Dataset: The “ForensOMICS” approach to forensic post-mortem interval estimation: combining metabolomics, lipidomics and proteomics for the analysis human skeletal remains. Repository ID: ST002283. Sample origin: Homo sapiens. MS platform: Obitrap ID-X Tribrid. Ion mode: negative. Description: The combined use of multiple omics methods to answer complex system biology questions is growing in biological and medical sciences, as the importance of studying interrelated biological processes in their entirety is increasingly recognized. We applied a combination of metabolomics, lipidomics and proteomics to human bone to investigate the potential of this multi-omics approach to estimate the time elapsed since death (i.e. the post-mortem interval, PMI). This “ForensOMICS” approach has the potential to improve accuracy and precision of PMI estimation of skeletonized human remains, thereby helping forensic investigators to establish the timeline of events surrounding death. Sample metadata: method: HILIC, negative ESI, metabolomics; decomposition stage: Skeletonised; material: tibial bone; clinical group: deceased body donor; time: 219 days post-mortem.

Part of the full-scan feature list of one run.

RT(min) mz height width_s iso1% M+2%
11.85 766.726 3.3e4 5 52 -
11.89 796.760 4.6e4 9 37 -
11.89 811.713 3.7e4 7 49 -
11.92 795.757 9.2e4 11 - -
11.92 998.686 4.6e4 68 - -
11.92 718.714 3.2e4 6 - -
11.92 757.704 3.0e4 9 - -
11.93 833.652 1.5e5 99 - -
11.93 937.626 1.4e5 119 - -
11.93 839.613 4.1e4 6 - -
11.93 527.288 3.1e4 18 - -
11.93 778.728 2.8e4 6 69 -
11.93 1033.683 2.7e4 57 - -
11.94 939.627 6.6e4 74 - -
11.94 849.671 3.1e4 7 69 -
11.96 717.710 5.7e4 6 - -
11.96 377.242 3.0e4 17 - -
11.98 834.654 9.0e4 127 - -
11.98 895.578 5.5e4 48 - -
12.08 783.757 8.9e4 7 63 23
12.08 780.742 6.0e4 5 55 -
12.08 1005.794 3.7e4 101 - -
12.08 703.443 3.1e4 10 - -
12.09 826.586 1.0e5 103 - -
12.09 824.768 5.2e4 5 72 -
12.09 814.739 4.1e4 5 - -
12.09 908.723 4.0e4 6 - -
12.10 758.746 4.9e4 8 31 -
12.10 770.712 3.4e4 7 63 -
12.11 757.741 6.3e4 7 - -
12.11 809.772 5.3e4 6 49 -
12.12 918.752 5.7e4 7 59 -
12.12 909.726 2.8e4 6 - -
12.13 827.583 1.0e5 89 - -
12.13 838.615 9.9e4 114 - -
12.13 903.598 5.4e4 70 - -
12.20 852.603 3.7e4 77 - -
12.21 849.628 3.4e4 29 - -
12.22 825.584 1.4e5 111 - -
12.22 894.649 8.3e4 115 - -
12.22 786.629 6.6e4 5 68 -
12.22 1086.746 4.0e4 6 - -
12.22 608.319 3.5e4 6 - -
12.22 1006.797 3.0e4 24 - -
12.25 895.652 6.3e4 95 - -
12.25 940.628 3.3e4 108 - -
12.25 982.676 3.2e4 70 - -
12.25 908.638 2.8e4 8 - -
12.26 828.584 6.6e4 67 42 -
12.26 644.380 2.9e4 17 - -
12.27 916.669 5.0e4 32 - -
12.29 589.590 4.0e4 7 - -
12.30 991.637 5.5e4 28 - -
12.30 865.759 4.3e4 8 - -
12.33 838.781 3.2e4 6 - -
12.33 866.763 2.8e4 10 - -
12.33 853.605 2.7e4 7 - -
12.35 823.788 1.6e5 10 64 19
12.35 1149.875 3.2e4 21 - -
12.36 847.667 6.4e4 86 - -
12.37 938.628 1.1e5 121 - -
12.37 759.721 4.3e4 6 44 -
12.37 839.744 4.2e4 5 - -
12.37 733.705 4.0e4 4 - -
12.37 999.686 3.0e4 74 - -
12.38 849.804 3.5e4 12 79 -
12.39 806.758 2.7e4 5 - -
12.43 745.742 6.1e4 5 41 -
12.43 873.699 3.4e4 20 - -
12.43 850.633 3.3e4 25 - -
12.45 377.242 3.1e4 39 - -
12.50 917.672 2.8e4 6 - -
12.54 1050.799 3.9e4 25 - -
12.55 811.788 9.9e4 7 65 19
12.55 808.773 4.9e4 5 - -
12.58 837.803 4.6e4 11 76 -
12.60 785.772 6.0e4 8 77 23
12.60 848.669 4.2e4 64 - -
12.66 1026.689 3.4e4 77 - -
12.67 947.648 4.9e4 25 - -
12.67 896.652 3.5e4 48 - -
12.68 727.387 3.4e4 10 - -
12.69 760.764 3.0e4 14 - -
12.70 946.648 8.8e4 50 - -
12.74 780.564 3.0e4 18 - -
12.75 1027.686 3.4e4 22 - -
12.78 1051.797 3.6e4 23 - -
12.79 881.661 8.5e4 67 29 -
12.79 893.790 4.6e4 8 66 -
12.79 831.652 4.4e4 20 - -
12.81 999.834 3.3e4 5 75 -
12.81 903.850 2.8e4 12 - -
12.84 877.834 8.2e4 8 67 25
12.84 920.812 2.8e4 5 - -
12.86 761.737 4.0e4 5 41 -
12.86 867.775 3.3e4 7 76 -
12.86 787.752 2.9e4 6 65 -
12.89 801.795 5.5e4 7 18 -
12.93 773.773 5.6e4 5 - -
12.93 905.691 3.0e4 6 - -
12.93 1028.686 2.7e4 7 - -
12.98 945.646 1.4e5 15 - -
12.98 875.783 4.0e4 3 86 -
12.98 377.242 3.1e4 69 - -
13.00 848.809 2.8e4 98 - -
13.02 840.823 6.4e4 8 - -
13.02 871.630 5.1e4 15 - -
13.02 832.655 3.9e4 10 - -
13.03 865.835 6.6e4 9 77 25
13.04 891.850 3.8e4 8 76 -
13.04 989.695 3.3e4 51 - -
13.05 839.819 8.5e4 8 - -
13.05 945.787 3.8e4 5 - -
13.07 532.864 3.1e4 14 - -
13.08 981.674 5.7e4 84 - -
13.09 979.672 1.1e5 104 - -
13.09 958.716 3.1e4 37 - -
13.10 911.677 1.5e5 54 - -
13.11 813.804 6.1e4 5 45 -
13.11 1078.837 4.6e4 70 - -
13.12 937.699 4.8e4 51 - -
13.18 1070.729 3.3e4 18 - -
13.19 987.693 7.4e4 52 - -
13.20 873.700 3.6e4 18 - -
13.24 1015.821 3.7e4 12 - -
13.25 988.695 6.9e4 51 - -
13.25 922.823 4.7e4 9 33 -
13.25 856.844 3.2e4 7 - -
13.26 980.674 9.1e4 107 - -
13.27 912.678 9.1e4 53 - -
13.27 947.837 6.1e4 11 78 35
13.28 921.821 6.1e4 8 - -
13.28 1069.729 3.5e4 45 - -
13.32 1056.776 3.4e4 23 - -
13.32 1053.880 2.8e4 5 99 -
13.32 931.881 2.8e4 9 - -
13.33 999.834 5.4e4 4 75 -
13.33 1065.995 2.8e4 5 85 -
13.37 851.782 5.4e4 6 74 -
13.42 792.676 3.6e4 5 67 -
13.43 801.804 3.2e4 6 - -
13.43 1068.736 3.1e4 18 - -
13.43 1067.807 2.9e4 72 - -
13.47 919.881 5.6e4 10 83 35
13.49 893.866 1.5e5 8 87 21
13.50 867.850 1.5e5 7 61 23
13.55 851.782 6.1e4 6 64 -
13.55 897.788 2.8e4 5 89 -
13.58 936.696 6.7e4 50 - -
13.58 923.709 5.9e4 47 - -
13.58 913.678 4.2e4 50 - -
13.59 841.834 3.5e4 6 73 -
13.67 1111.851 4.3e4 13 68 -
13.68 976.872 6.4e4 10 37 -
13.69 943.857 4.2e4 8 - -
13.71 1043.855 3.7e4 9 82 -
13.71 965.839 3.0e4 9 72 81
13.72 975.868 1.1e5 8 - -
13.72 944.861 3.5e4 7 - -
13.73 917.843 3.7e4 9 - -
13.74 1017.838 3.3e4 8 - -
13.75 939.823 2.9e4 7 55 -
13.75 1001.883 2.7e4 9 - -
13.76 949.853 9.4e4 8 71 -
13.77 913.604 2.7e4 27 - -
13.80 1055.773 3.9e4 71 - -
13.82 989.790 9.2e4 106 - -
13.85 1077.834 5.7e4 73 - -
13.85 990.791 4.0e4 62 - -
13.86 857.857 4.7e4 8 - -
13.87 980.759 6.6e4 86 - -
13.88 978.760 1.4e5 87 - -
13.90 1079.838 2.9e4 9 - -
13.91 947.912 3.3e4 7 58 -
13.91 829.835 3.1e4 5 76 -
13.92 879.814 3.0e4 5 68 -
13.96 895.881 1.6e5 8 70 31
13.96 981.759 3.2e4 24 - -
13.97 979.758 1.1e5 88 - -
14.03 774.804 2.7e4 4 - -
14.06 1119.881 8.1e4 108 - -
14.06 869.866 3.4e4 8 69 -
14.13 1003.899 8.1e4 6 90 29
14.14 971.888 3.4e4 6 70 55
14.15 1071.887 3.2e4 6 106 -
14.16 961.928 6.1e4 9 80 -
14.20 977.884 7.1e4 7 71 31
14.21 1109.853 4.1e4 63 - -
14.21 945.872 3.0e4 7 76 -
14.27 1120.884 7.3e4 76 - -
14.34 949.928 7.5e4 7 71 28
14.37 857.866 2.8e4 6 73 -
14.38 377.242 2.8e4 32 - -
14.40 1121.885 4.3e4 58 - -
14.42 923.913 5.6e4 8 75 28
14.52 1110.856 3.6e4 78 - -
14.57 963.943 1.3e5 7 84 37
14.65 937.928 1.2e5 8 73 32
14.73 703.731 3.5e4 6 51 -
14.73 912.915 2.9e4 8 57 -
14.77 911.912 4.8e4 8 - -
